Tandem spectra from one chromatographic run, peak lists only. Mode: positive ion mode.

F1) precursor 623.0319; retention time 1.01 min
strong (>30%): 540.0040 623.0324 477.9884 558.0168
medium (5-30%): 475.9915 455.9871 393.9700 331.9525 415.9709 413.9755 541.0070 351.9584 289.9420 457.9812 353.9559
weak (<5%): 373.9606 559.0228 478.9833 269.9358 352.9433 333.9480 204.9738

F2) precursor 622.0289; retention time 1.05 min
strong (>30%): 622.0289
medium (5-30%): 540.0060 477.9890 558.0168
weak (<5%): 475.9930 393.9696 455.9866 413.9762 331.9520 415.9733 541.0071 351.9577 457.9825 289.9420 291.9359 287.9471 353.9557 395.9668 478.9872 559.0247

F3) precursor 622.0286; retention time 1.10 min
strong (>30%): 622.0285
medium (5-30%): 540.0050 477.9883 558.0164
weak (<5%): 475.9927 393.9704 455.9865 541.0079 413.9750 331.9524 415.9720 351.9603 289.9420 373.9638 353.9534 457.9814 269.9364 395.9657 478.9894 352.9463 329.9560 287.9467

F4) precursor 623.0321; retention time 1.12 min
strong (>30%): 540.0056 623.0312 477.9885 558.0169
medium (5-30%): 475.9915 393.9691 455.9875 413.9750 415.9717 331.9541 541.0077 351.9581 289.9428 457.9810 395.9663 287.9479
weak (<5%): 353.9545 478.9895 329.9576 373.9650 559.0160 290.9283

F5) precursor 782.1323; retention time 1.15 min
strong (>30%): 144.0805
medium (5-30%): 145.0833 622.0311 161.1061

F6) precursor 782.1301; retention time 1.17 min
strong (>30%): 144.0804
medium (5-30%): 622.0259 145.0838 161.1062

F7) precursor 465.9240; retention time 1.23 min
strong (>30%): 127.0325 202.0644 264.8670
medium (5-30%): 141.0476 128.0390 262.8691 185.0379 266.8668 129.0484 203.0647
weak (<5%): 264.8325 201.0647

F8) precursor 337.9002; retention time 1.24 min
strong (>30%): 293.8919 291.8965 212.9785
medium (5-30%): 149.0247 262.8695 214.9769 263.1149 264.8659 278.8620 292.8885 171.9473 303.8725 293.8516 133.0546 187.1118 304.8512 269.1081 223.0702 207.0338 243.1223 319.0841 96.0824 143.0422 207.1137 220.9564 208.1245 306.1868 130.0506

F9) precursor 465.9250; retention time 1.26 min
strong (>30%): 127.0327 202.0639 264.8667 128.0393
medium (5-30%): 141.0477 465.9284 266.8638 262.8682 185.0364 203.0673 139.0296 204.0587 115.0343
weak (<5%): 201.0547 110.0711 463.9235 144.0846

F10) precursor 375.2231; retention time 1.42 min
strong (>30%): 173.1275
medium (5-30%): 185.1627 159.0799 175.1056 174.1368 159.1098 136.0716 270.1371 141.1058 189.1217 244.1354 244.9590 285.1711 111.0887 136.9601 139.0861 231.1171 144.0845 148.0701 173.0978 105.0646 126.0561 185.0552 264.8567 327.9921 100.1150 138.1273 201.1190

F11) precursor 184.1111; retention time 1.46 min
strong (>30%): 105.0703
medium (5-30%): 103.0560 113.9665 162.9010 104.0629 140.0531 106.0532 131.9743
weak (<5%): 103.0345

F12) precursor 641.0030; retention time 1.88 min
strong (>30%): 602.0215
medium (5-30%): 603.0289 624.0107 444.2697 640.9948 617.9780 179.0797 411.8707 455.9875 314.1298 149.0532 624.2690 637.9756 218.1403 543.0122 304.1879 227.0735 580.0104 450.9710 279.1014 359.0849 371.2010 317.1410 470.1778 470.8035

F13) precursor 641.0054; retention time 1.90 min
strong (>30%): 602.0240
medium (5-30%): 603.0217 641.0060 582.0132 540.0145 637.9719 350.1799 631.5151 287.1320 178.1341 325.1968 460.9832 624.0297 374.0381 284.0798 295.1247 512.2874 594.9758 547.1730 540.2433 216.1025 562.0244 516.1115

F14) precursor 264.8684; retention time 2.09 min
strong (>30%): 264.8678
medium (5-30%): 262.8736 185.9482 154.9514 120.0760 184.9525 156.9686 113.9367 185.0670 197.1405 116.0688 122.0642 156.0753 142.0809 152.0329 186.0717 205.1409 183.1476 207.1510 112.0825 128.9386 141.1251 175.1162 129.0957 257.1376 184.9364 205.0185 157.9542

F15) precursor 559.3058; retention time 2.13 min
strong (>30%): 185.1648 213.1576
medium (5-30%): 187.1096 215.0992 231.0649 199.1424 186.1729 129.1046 248.0855 133.0651 187.1474 230.0769 245.1189 199.1133 169.0946 314.1677 185.0926 249.0968 186.0877 185.1338 242.1494 197.1341 171.1466 272.1302 191.1156 301.0658 283.1246 286.1223

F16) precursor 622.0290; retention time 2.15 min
strong (>30%): 622.0290
medium (5-30%): 540.0056 477.9887 558.0155
weak (<5%): 393.9700 475.9934 455.9892 413.9759 415.9715 331.9528 541.0076 351.9580 289.9435 457.9818 353.9542 290.9283 287.9459 291.9396 478.9874 311.9470 559.0197 395.9650 329.9583 373.9623 125.9909

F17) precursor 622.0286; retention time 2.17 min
strong (>30%): 622.0290
medium (5-30%): 540.0051 477.9892 558.0169
weak (<5%): 393.9698 455.9857 475.9927 413.9748 415.9716 541.0073 331.9551 351.9586 457.9827 289.9426 395.9635 353.9531 478.9868 373.9630 269.9359

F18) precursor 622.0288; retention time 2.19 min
strong (>30%): 622.0288
medium (5-30%): 540.0051 477.9890 558.0150
weak (<5%): 475.9939 393.9699 455.9867 413.9755 415.9727 331.9522 541.0071 351.9586 457.9817 289.9432 353.9535 395.9671 290.9269 287.9467 478.9883 559.0173 269.9372

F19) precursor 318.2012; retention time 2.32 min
strong (>30%): 159.1119
medium (5-30%): 110.0731 187.1057 304.1600 156.0754 160.1173 203.8755 211.1601 195.0859 127.0457 183.0980 110.0471 225.1761 164.1224 221.0673 225.0892 192.1589 200.0962 106.0489 137.1095 185.0953 115.1013 237.1301 148.0378 217.9661 157.0652 143.0135 200.0064

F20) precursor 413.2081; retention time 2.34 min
strong (>30%): 156.0760 255.1439 181.0603 224.1007 110.0740
medium (5-30%): 186.0884 201.1227 171.0739 126.0546 167.0808 242.1170 155.0793 189.0867 185.0854 148.0583 256.1444 127.0915 173.1309 171.1107 215.1284 157.0981 280.1595 266.8690 143.1166 210.0861 157.0744 199.0665 202.1174

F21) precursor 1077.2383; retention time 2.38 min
strong (>30%): 456.2115 315.1327 411.1922
medium (5-30%): 457.2150 428.2142 412.1911 316.1384 458.2153

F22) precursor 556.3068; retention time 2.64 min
strong (>30%): 230.1128 214.1179
medium (5-30%): 213.0861 129.1044 231.1129 186.1236 215.1179 212.1002 226.1211
weak (<5%): 155.0815 183.1514 245.1089

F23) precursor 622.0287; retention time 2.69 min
strong (>30%): 622.0292
medium (5-30%): 540.0060 477.9885 558.0157
weak (<5%): 475.9926 393.9698 455.9872 415.9726 413.9774 331.9524 541.0085 351.9613 289.9422 457.9832 395.9642 333.9478 373.9660 478.9850 269.9348

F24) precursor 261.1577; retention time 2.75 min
strong (>30%): 160.0750
medium (5-30%): 170.0599 202.0861 142.0636 157.0768 161.0784 145.0593 160.0453 120.0835 157.1058 129.1010
weak (<5%): 110.0730 209.0560 178.1279 112.0913 184.1121 140.0625

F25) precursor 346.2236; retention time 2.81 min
strong (>30%): 187.1439 175.1187 129.1036 228.1318
medium (5-30%): 242.1865 270.1798 199.1072 224.1778 227.1042 130.0990 254.1474 199.1763 215.1370 197.1647 176.1193 341.2141 110.0726 102.0547 101.0693 188.1439 252.1707 251.1707 269.1252 287.1365 293.2220 207.1123 116.0715 255.1472

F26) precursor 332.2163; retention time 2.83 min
strong (>30%): 173.1274
medium (5-30%): 128.1066 110.0725 120.0812 129.1016 174.1286

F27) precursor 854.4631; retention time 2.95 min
strong (>30%): 440.2491 325.1860 230.1128
medium (5-30%): 415.2201 854.4572 739.3960 512.2705 326.1723 302.1333 215.1363 441.2556 344.1819 211.1404 511.2929 722.3593 694.3723 297.1888 187.1442 442.2480 740.4074 423.2227 411.2167 837.4380 597.3646 625.3614 213.0841 484.2882 231.0954

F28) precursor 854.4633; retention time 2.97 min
strong (>30%): 325.1842 440.2447 854.4680 326.1739
medium (5-30%): 211.1436 415.2244 213.0868 230.1160 739.4082 300.1508 441.2480 344.1754 183.1471 284.1524 197.1260 423.2183 625.3618 228.1311 711.4107 215.1350 383.1523 397.2050 302.1374 297.1904 623.3231 396.2256 536.2894 512.2610

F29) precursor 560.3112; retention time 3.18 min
strong (>30%): 169.0966 141.1033 296.1929 205.0948 201.1207 136.0766 177.1029
medium (5-30%): 295.1613 199.1790 215.1369 268.1630 120.0798 314.2078 247.1104 197.1336 183.1124 183.1486 129.1006 263.1425 240.1707 185.0903 185.1652 104.0546 136.0397 201.0864 155.1166 169.1349 159.0879

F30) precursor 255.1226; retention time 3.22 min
strong (>30%): 240.0993 255.1227
medium (5-30%): 156.0679 171.0909 241.1023 138.0559 130.0638 144.0804
weak (<5%): 172.0955 198.1021 199.0870

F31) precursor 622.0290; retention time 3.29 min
strong (>30%): 622.0291
medium (5-30%): 540.0052 477.9893 558.0153
weak (<5%): 475.9928 393.9701 455.9863 413.9756 415.9728 331.9518 541.0084 289.9428 351.9606 457.9800 478.9867 373.9631 353.9541 333.9478 329.9582 395.9666 269.9366 559.0179 290.9272

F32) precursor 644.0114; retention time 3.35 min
strong (>30%): 644.0163 415.2244 284.1226 475.2249 416.2220 602.0302 169.1303 287.1438 243.1271 546.3120 120.0825 187.1040 213.1557 183.1409 399.1640 415.1737 269.1238 601.9827 187.1406 229.1139 261.1459 228.1377 129.1014 201.1216 227.1747 300.1917 199.1783 186.0943

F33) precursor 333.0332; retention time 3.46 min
strong (>30%): 254.1155
medium (5-30%): 333.0342 255.1182 232.9709
weak (<5%): 136.0769 157.0750 156.0697 236.9824 183.0544 143.1205

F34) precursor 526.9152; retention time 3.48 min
strong (>30%): 120.0807 110.0719 185.0701 157.0753
medium (5-30%): 269.1265 159.0902 322.1284 121.0824 298.2108 158.0778 229.1535 116.0692 472.1857 270.1577 186.0782 444.1850 270.1323 183.0576 271.1609 199.1426 195.0846 305.1109 143.1172 243.1409 227.1719 298.1520 399.1714 263.1361

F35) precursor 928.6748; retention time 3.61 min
strong (>30%): 129.1021 928.6804 305.9061 216.1334 166.0859 294.1817
medium (5-30%): 303.9084 307.9030 381.2153 900.1567 921.4270 120.0827 213.1286 494.2918 212.1387 924.6657 913.4171 912.6339 924.9200 912.8581 226.1523 925.4094 917.1612 924.4050 923.6683 899.9045 901.4387 198.1198

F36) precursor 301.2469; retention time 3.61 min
strong (>30%): 301.2442 242.1749 116.1073
medium (5-30%): 224.9897 255.1208 243.1782 225.1390 120.0824 169.0753 157.0686 250.9917 240.0943 266.9994 200.0897 112.9943 267.1149 299.2205 146.0686 137.9280 157.0945 238.1353 239.0471 239.0977
weak (<5%): 155.0619 156.0722 192.9951 192.0171 196.0863

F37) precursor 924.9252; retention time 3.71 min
strong (>30%): 922.0132
medium (5-30%): 923.0051 129.1006 917.4300 921.8853
weak (<5%): 301.1395 216.1303 141.1000 922.4434 381.2090 316.1420

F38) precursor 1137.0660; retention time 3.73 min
strong (>30%): 1137.0586
medium (5-30%): 1133.3180 141.1047 1111.7576 1129.9806 1133.2141 296.1906 1133.5973 1130.7358 1132.0997 169.1339 174.0844 1111.5192 1125.2172 1096.4373 172.1099 357.1468 242.1063 1109.4639 1133.5382 327.1562 1112.5221 240.0760 1080.7322 197.0673 921.7554 947.7792 1028.8837

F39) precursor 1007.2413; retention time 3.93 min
strong (>30%): 1007.2432
medium (5-30%): 203.1020
weak (<5%): 204.0763 999.8062 1004.6588 956.4392 875.3278 829.6166 961.9932 968.6782 1004.0648 977.2976 216.0545 992.3997 930.1745 527.2587 864.3813 960.2745 1004.5412 939.4366 1003.5577 204.1072 972.9562 997.7346 1002.7416 314.1077 1002.3550 213.1000

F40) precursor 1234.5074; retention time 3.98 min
strong (>30%): 1234.4972
medium (5-30%): 1228.7943 1212.8179 1213.8577
weak (<5%): 1229.1237 201.1219 1228.2269 1194.4752 1110.0247 1231.5463 1148.7861 1227.3041 1231.4730 381.1976 186.0715 927.2570 1137.0557 1232.5864 1171.7101 1008.4340 1212.5110 1138.0522 1220.8267 1162.7897 1231.0178 262.1468 169.1318 1230.1809

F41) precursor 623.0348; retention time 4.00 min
strong (>30%): 623.0341 540.0063 477.9907 558.0162
medium (5-30%): 393.9698 455.9872 475.9922 413.9759 415.9701 331.9527 541.0114 351.9571 289.9428 457.9837 353.9529 287.9453 290.9250 478.9848
weak (<5%): 291.9360 559.0248 329.9539 269.9357 371.9679 352.9409 395.9632 333.9518

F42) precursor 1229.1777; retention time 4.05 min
strong (>30%): 1229.1750
medium (5-30%): 1224.5328 1225.8621 1226.7377 622.0363 1053.4563 520.9009 542.2488 1223.7607 1219.4879 295.0949 1223.5555 1007.0045 1018.1990 228.1341 1185.4506 1195.5433 993.3700 967.9547 1196.0333 1222.8354
weak (<5%): 1155.9904 204.0859 916.4321 992.1454 1004.7259 1208.0327 1220.7915

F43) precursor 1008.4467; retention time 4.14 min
strong (>30%): 1006.9321 1008.4488 1006.7250 120.0786
medium (5-30%): 956.1695 956.4125 1001.4362 980.1726 955.6578 955.9287 1006.5106 1001.7036 980.6649 1002.1852 979.9251 233.1487 978.9041 1004.4382 980.4093 955.4195 280.2004 972.9593 956.6526 250.1208 979.6814 1004.1984 931.1896 980.9058

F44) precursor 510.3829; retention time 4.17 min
strong (>30%): 510.3840 230.1895
medium (5-30%): 281.2011 231.1923
weak (<5%): 282.2036 283.2178

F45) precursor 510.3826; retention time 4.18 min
strong (>30%): 510.3827 230.1889
medium (5-30%): 281.1996 231.1927
weak (<5%): 282.2034

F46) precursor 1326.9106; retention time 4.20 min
strong (>30%): 1326.9071
medium (5-30%): 1322.2407 1322.5663 1321.5652 1321.9199 1322.9081
weak (<5%): 1323.2607 1305.9231 1305.5886 1321.2432 1306.2552 1323.9205 1305.2368 1323.5857 308.1964 1306.5756 1304.9351 1322.1292 1286.8955 1306.6345 1325.2068 1305.4590 1317.2345 1323.1221 1324.2358 1320.9297 1323.5233 1321.4388

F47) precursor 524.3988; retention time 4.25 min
strong (>30%): 524.3978 230.1897
medium (5-30%): 295.2153 522.3834 231.1952
weak (<5%): 296.2186 335.2479 244.2038 293.1981

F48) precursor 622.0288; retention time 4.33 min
strong (>30%): 622.0289
medium (5-30%): 540.0055 477.9894 558.0158
weak (<5%): 475.9916 393.9693 455.9864 413.9774 415.9710 541.0102 331.9528 351.9569 289.9438 457.9828 478.9865 269.9377 290.9278 291.9355 559.0170 333.9478

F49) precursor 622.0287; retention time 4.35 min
strong (>30%): 622.0291
medium (5-30%): 540.0060 477.9888 558.0176
weak (<5%): 475.9925 393.9690 455.9872 415.9717 413.9754 331.9545 541.0084 351.9595 457.9805 289.9441 329.9554 290.9255 353.9538 125.9903 291.9376 373.9631 333.9479 269.9343

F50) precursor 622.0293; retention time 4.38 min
strong (>30%): 622.0291
medium (5-30%): 540.0059 477.9887 558.0167
weak (<5%): 475.9932 393.9694 455.9869 413.9771 415.9702 331.9525 541.0082 457.9834 351.9597 289.9422 269.9377 353.9564 373.9632 395.9643 329.9575 290.9268 291.9383 125.9919 287.9471 559.0196 333.9454

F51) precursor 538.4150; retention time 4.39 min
strong (>30%): 538.4124 244.2063 536.3990
medium (5-30%): 295.2150 242.1875 245.2101 243.1879
weak (<5%): 230.1898 296.2192 133.0911 349.2587 536.3213 311.2050 521.3672 190.1596 216.1743 321.2321 162.1303 264.8773 102.0571 535.3832 244.1417 256.2064

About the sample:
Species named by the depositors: Coral
MS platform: Q Exactive
Dataset: Coral Organelles
